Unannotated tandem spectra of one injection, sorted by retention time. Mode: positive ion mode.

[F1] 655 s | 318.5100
++++ [50-100%]: 126.1516, 157.1206, 299.3366

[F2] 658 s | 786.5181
++++ [50-100%]: 769.6501
+++ [20-50%]: 468.2312, 502.3276, 636.4227, 701.2833, 709.8220, 726.5592, 727.4819, 728.6364, 768.4582

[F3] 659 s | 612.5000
++++ [50-100%]: 311.2960, 312.2995, 313.3022
++ [5-20%]: 133.0866

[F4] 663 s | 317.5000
++++ [50-100%]: 158.1104, 222.2818, 299.3324

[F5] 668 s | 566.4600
++++ [50-100%]: 311.8761, 549.2788, 549.9246
++ [5-20%]: 311.2210

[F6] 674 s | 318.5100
++++ [50-100%]: 95.1026, 111.1469
+++ [20-50%]: 301.2421
++ [5-20%]: 108.1222, 171.1204
+ [0-5%]: 229.7563

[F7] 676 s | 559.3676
++++ [50-100%]: 503.1925, 541.4249
+++ [20-50%]: 499.2990
++ [5-20%]: 241.0029, 498.6941, 501.3322, 514.9847, 523.5319, 540.6826, 542.4250

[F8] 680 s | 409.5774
++++ [50-100%]: 109.0593
++ [5-20%]: 108.1004, 391.4395
+ [0-5%]: 348.7621, 378.1400

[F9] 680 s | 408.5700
++++ [50-100%]: 108.1130, 109.1201
++ [5-20%]: 377.2571

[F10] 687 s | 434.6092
++++ [50-100%]: 134.1342

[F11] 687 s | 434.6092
++++ [50-100%]: 134.0691

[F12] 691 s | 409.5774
++++ [50-100%]: 109.1061, 391.3054
++ [5-20%]: 297.2140, 321.2365, 351.2706, 373.2274, 376.6883, 378.2207, 392.3090, 400.4056

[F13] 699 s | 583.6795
++++ [50-100%]: 523.1676, 524.4894, 525.4564, 547.2180, 565.2995, 566.3943
+++ [20-50%]: 455.1696, 495.2191, 548.2506, 553.3453

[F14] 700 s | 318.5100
++++ [50-100%]: 301.1915
+++ [20-50%]: 97.1217, 157.0817, 243.1624
++ [5-20%]: 80.1069, 108.1191, 169.1955, 224.9403, 236.9601, 299.7481

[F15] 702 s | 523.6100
++++ [50-100%]: 164.1238, 205.1062, 206.1122, 224.1453
+++ [20-50%]: 163.1176, 223.1392
++ [5-20%]: 191.1126, 204.0999, 207.1184, 505.6063

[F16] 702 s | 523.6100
++++ [50-100%]: 224.1485, 490.6933
+++ [20-50%]: 205.1317, 206.1418, 223.1557, 462.6832
++ [5-20%]: 163.1525, 164.1308, 204.1067, 207.1190

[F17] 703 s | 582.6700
++++ [50-100%]: 524.6935, 565.4426
+++ [20-50%]: 522.5096, 523.4962, 526.0129, 547.2372, 564.3978
++ [5-20%]: 355.3926, 497.2291, 511.2097

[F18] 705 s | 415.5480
++++ [50-100%]: 115.0626, 415.5444

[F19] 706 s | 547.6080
++++ [50-100%]: 547.6115
+ [0-5%]: 529.4101, 530.3275

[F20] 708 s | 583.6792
++++ [50-100%]: 567.4429
+++ [20-50%]: 371.1941, 524.1874, 525.4590, 526.5556, 566.4827
++ [5-20%]: 341.2097, 434.6512, 454.2885, 496.7393

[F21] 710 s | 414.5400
++++ [50-100%]: 115.0304

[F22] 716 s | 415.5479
++++ [50-100%]: 115.0717
++ [5-20%]: 116.0488

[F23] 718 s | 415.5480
++++ [50-100%]: 115.0632

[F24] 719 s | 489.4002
++++ [50-100%]: 163.1177, 205.1064, 206.1123, 223.1392
+++ [20-50%]: 429.3802
++ [5-20%]: 162.1115, 191.1129, 204.1001, 428.3740
+ [0-5%]: 164.1017

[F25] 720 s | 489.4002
++++ [50-100%]: 223.1493, 457.3750
+++ [20-50%]: 205.1736, 206.1364, 429.3951, 456.4240, 471.4096
++ [5-20%]: 428.4456, 470.4284
+ [0-5%]: 163.1572

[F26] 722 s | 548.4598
++++ [50-100%]: 548.4536
+++ [20-50%]: 490.4605, 530.4950, 531.4011
++ [5-20%]: 485.1589, 488.3444, 489.3485, 505.1616, 513.3227, 529.5192

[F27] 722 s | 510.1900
++++ [50-100%]: 237.0805, 239.0771
+++ [20-50%]: 238.0811
+ [0-5%]: 313.0975

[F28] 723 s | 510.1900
++++ [50-100%]: 461.1459
++ [5-20%]: 237.0690, 239.0948, 460.3346
+ [0-5%]: 238.0885

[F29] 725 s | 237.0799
++++ [50-100%]: 219.2409
+++ [20-50%]: 104.0792, 179.2044
++ [5-20%]: 105.1049, 109.1064, 177.0983, 191.1683, 194.0511, 201.2435, 220.1049

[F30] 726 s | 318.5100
++++ [50-100%]: 301.2485
+++ [20-50%]: 111.1268, 157.1039, 300.2193
++ [5-20%]: 97.0718, 99.1150, 191.1685, 207.2640, 243.2887, 274.1426

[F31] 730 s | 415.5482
++++ [50-100%]: 115.0297

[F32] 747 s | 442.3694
++++ [50-100%]: 424.2931, 425.3065
+++ [20-50%]: 369.1943, 382.2462, 383.1823, 384.3212
++ [5-20%]: 310.9839, 313.2115, 357.1753, 367.8497

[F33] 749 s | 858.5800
++++ [50-100%]: 721.7845, 773.3112, 781.6482, 840.4252
+++ [20-50%]: 661.5297, 797.8377, 798.6129, 801.3403, 826.4657, 841.5706

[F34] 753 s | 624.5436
++++ [50-100%]: 327.1987, 467.3792
++ [5-20%]: 133.0336, 177.0752, 221.1137, 273.2342, 425.3059, 607.5642
+ [0-5%]: 411.2113, 606.9284

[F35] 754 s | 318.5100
++++ [50-100%]: 301.1515
+++ [20-50%]: 99.0806, 157.1371, 300.2248
++ [5-20%]: 95.0903, 97.1327, 111.1013, 115.1200, 169.1125, 191.1733

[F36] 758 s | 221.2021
++++ [50-100%]: 203.1370
++ [5-20%]: 123.1372, 149.1690, 161.0848, 163.2097, 165.1684, 175.2161, 179.1558, 204.1817
+ [0-5%]: 133.1725

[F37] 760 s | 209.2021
++++ [50-100%]: 191.1994
+++ [20-50%]: 149.0910, 152.1893, 167.1872, 192.1423
++ [5-20%]: 124.1561, 133.1553, 153.1982, 163.1558, 173.0942

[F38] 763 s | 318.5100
++++ [50-100%]: 157.0460, 301.1435
++ [5-20%]: 115.1366, 137.1507, 169.1126, 243.2004, 261.1703, 275.9890, 283.2345, 300.2867

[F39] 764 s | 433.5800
++++ [50-100%]: 133.0438
+++ [20-50%]: 415.4430, 416.2953
++ [5-20%]: 127.1396, 141.1666, 275.1093, 345.1759, 359.3641, 377.1399, 402.4400

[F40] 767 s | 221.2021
++++ [50-100%]: 203.2324
+++ [20-50%]: 193.1749
++ [5-20%]: 123.1648, 125.1657, 161.0460, 163.1926, 175.1990, 179.1604, 204.2209
+ [0-5%]: 178.0966

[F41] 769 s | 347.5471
++++ [50-100%]: 291.0898
++ [5-20%]: 292.1483, 329.1902, 330.1927
+ [0-5%]: 235.1254, 287.1016

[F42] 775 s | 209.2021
++++ [50-100%]: 191.0800
+++ [20-50%]: 149.0703, 152.1385, 167.1207, 182.2211
++ [5-20%]: 124.1684, 135.1687, 151.1600, 153.1685
+ [0-5%]: 166.1948

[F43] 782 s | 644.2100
++++ [50-100%]: 595.1968
+++ [20-50%]: 373.0893, 627.5493
++ [5-20%]: 223.1269, 371.2023, 372.1464, 447.1424, 594.3120, 609.4026, 626.7731

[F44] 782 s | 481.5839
++++ [50-100%]: 121.0875, 181.1090
++ [5-20%]: 120.0814

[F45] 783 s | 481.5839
++++ [50-100%]: 181.0987, 449.5437
+++ [20-50%]: 121.0347
++ [5-20%]: 120.0648, 463.4748

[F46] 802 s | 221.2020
++++ [50-100%]: 203.1515
++ [5-20%]: 111.0411, 161.0893, 163.1896, 164.0915, 165.0903, 177.2235, 179.1917, 193.2173, 204.1982

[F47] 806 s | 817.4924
++++ [50-100%]: 282.9435
+++ [20-50%]: 535.4641, 557.4385
+ [0-5%]: 575.4838

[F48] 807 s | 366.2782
++++ [50-100%]: 121.0336
+++ [20-50%]: 211.1898
++ [5-20%]: 229.1881
+ [0-5%]: 89.0320, 348.2883

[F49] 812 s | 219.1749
++++ [50-100%]: 201.1461
+++ [20-50%]: 159.0395, 161.0747, 173.1474, 177.1764, 191.1161, 203.2151
++ [5-20%]: 135.0523, 175.2237, 177.9588

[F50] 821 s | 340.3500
++++ [50-100%]: 322.3126
+++ [20-50%]: 304.3508, 323.2993
++ [5-20%]: 305.3316
+ [0-5%]: 255.2803

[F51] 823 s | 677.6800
++++ [50-100%]: 338.3951, 339.3868, 340.3388
+ [0-5%]: 322.3996

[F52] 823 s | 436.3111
++++ [50-100%]: 376.2903, 436.3120
++ [5-20%]: 394.3009
+ [0-5%]: 98.9756

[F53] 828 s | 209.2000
++++ [50-100%]: 191.1273, 209.1965
+++ [20-50%]: 149.0323
++ [5-20%]: 100.0573, 135.1626, 151.1467, 152.1830, 167.0556
+ [0-5%]: 123.1514, 163.1501

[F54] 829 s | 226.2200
++++ [50-100%]: 100.1242, 166.1227, 167.1768, 209.2012
+++ [20-50%]: 141.1529, 150.1324, 191.2162, 208.1483
++ [5-20%]: 122.0131
+ [0-5%]: 142.1602

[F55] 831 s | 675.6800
++++ [50-100%]: 184.0743
++ [5-20%]: 112.1417, 162.8241, 177.8235, 185.0790, 427.1529, 430.0632, 530.6015, 657.9073, 659.3449

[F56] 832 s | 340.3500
++++ [50-100%]: 323.3235
+++ [20-50%]: 305.3347
++ [5-20%]: 322.3781
+ [0-5%]: 303.3294

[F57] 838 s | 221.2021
++++ [50-100%]: 203.1575
+++ [20-50%]: 175.1514, 193.1629
++ [5-20%]: 113.1393, 161.1119, 163.1316, 165.2167, 177.1550, 179.1738, 204.1638

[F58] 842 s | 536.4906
++++ [50-100%]: 379.2877, 519.4302
+++ [20-50%]: 239.1324
++ [5-20%]: 133.0274, 518.4006
+ [0-5%]: 273.1711

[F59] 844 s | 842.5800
++++ [50-100%]: 396.2438, 506.5350, 624.3901, 754.7718, 760.0588, 760.8227, 786.7258, 806.3353, 822.8506, 824.8264

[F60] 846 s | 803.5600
++++ [50-100%]: 219.1598, 220.1641, 786.6132
+++ [20-50%]: 786.0027
++ [5-20%]: 221.1644, 730.5178, 784.9308
+ [0-5%]: 203.0714, 561.2400, 729.8436

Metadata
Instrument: LTQ Velos ETD
Study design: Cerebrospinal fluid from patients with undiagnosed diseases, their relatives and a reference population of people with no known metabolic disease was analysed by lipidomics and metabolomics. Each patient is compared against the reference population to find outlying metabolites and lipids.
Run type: pooled QC
Method: LC-MS/MS lipidomics, positive mode
Project: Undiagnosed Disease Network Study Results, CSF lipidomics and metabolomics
